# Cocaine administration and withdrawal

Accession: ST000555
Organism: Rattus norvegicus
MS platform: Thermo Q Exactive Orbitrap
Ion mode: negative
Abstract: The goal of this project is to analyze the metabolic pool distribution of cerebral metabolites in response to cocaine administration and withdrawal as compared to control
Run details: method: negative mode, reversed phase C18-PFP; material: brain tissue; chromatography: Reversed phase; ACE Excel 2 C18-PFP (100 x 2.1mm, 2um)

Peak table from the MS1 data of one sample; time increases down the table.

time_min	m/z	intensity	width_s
5.91	370.8	6.9e4	2
5.91	327.0	6.3e4	2
5.91	857.5	4.9e4	6
5.92	862.8	7.4e4	6
5.92	631.6	4.6e4	3
5.92	596.0	4.3e4	2
5.92	582.1	4.2e4	1
5.94	662.9	6.7e4	5
5.94	658.7	4.5e4	7
5.94	556.1	8.6e4	3
5.94	570.0	6.8e4	2
5.94	864.2	4.3e4	4
5.95	415.2	5.9e4	3
5.96	480.4	3.9e5	2
5.99	285.2	3.2e5	2
5.99	395.4	1.4e5	4
5.99	377.1	1.2e5	2
5.99	420.7	1.1e5	2
5.99	408.9	6.6e4	2
5.99	535.5	4.3e4	4
5.99	303.3	3.6e5	2
5.99	391.2	3.4e5	2
5.99	317.3	7.0e4	2
5.99	990.1	4.1e4	5
6.01	979.2	1.8e5	5
6.01	876.7	4.7e4	9
6.01	990.5	4.2e4	1
6.02	596.0	1.9e5	2
6.02	582.1	1.8e5	2
6.04	279.3	7.2e5	2
6.04	352.9	2.0e5	3
6.04	396.8	1.8e5	3
6.05	396.0	4.0e4	2
6.06	807.5	2.4e5	5
6.06	782.1	1.3e5	5
6.09	417.2	1.2e5	2
6.09	329.3	4.3e4	3
6.09	829.5	6.8e4	6
6.13	899.7	5.1e4	5
6.14	831.2	8.8e4	10
6.14	740.5	5.8e4	9
6.15	816.2	2.1e5	9
6.15	759.5	7.5e4	9
6.16	561.5	1.2e5	4
6.16	815.6	5.4e4	2
6.17	758.4	9.1e4	4
6.17	899.9	3.9e4	11
6.18	830.1	1.4e5	10
6.18	409.4	1.6e5	3
6.18	648.7	4.7e4	38
6.19	800.1	7.5e4	8
6.21	716.5	1.3e5	8
6.23	746.5	1.2e5	6
6.23	821.6	1.1e5	4
6.23	687.6	1.1e5	5
6.23	792.1	4.0e4	4
6.24	833.5	8.2e4	4
6.24	536.5	6.7e4	4
6.24	939.2	4.7e4	4
6.27	400.9	5.4e4	5
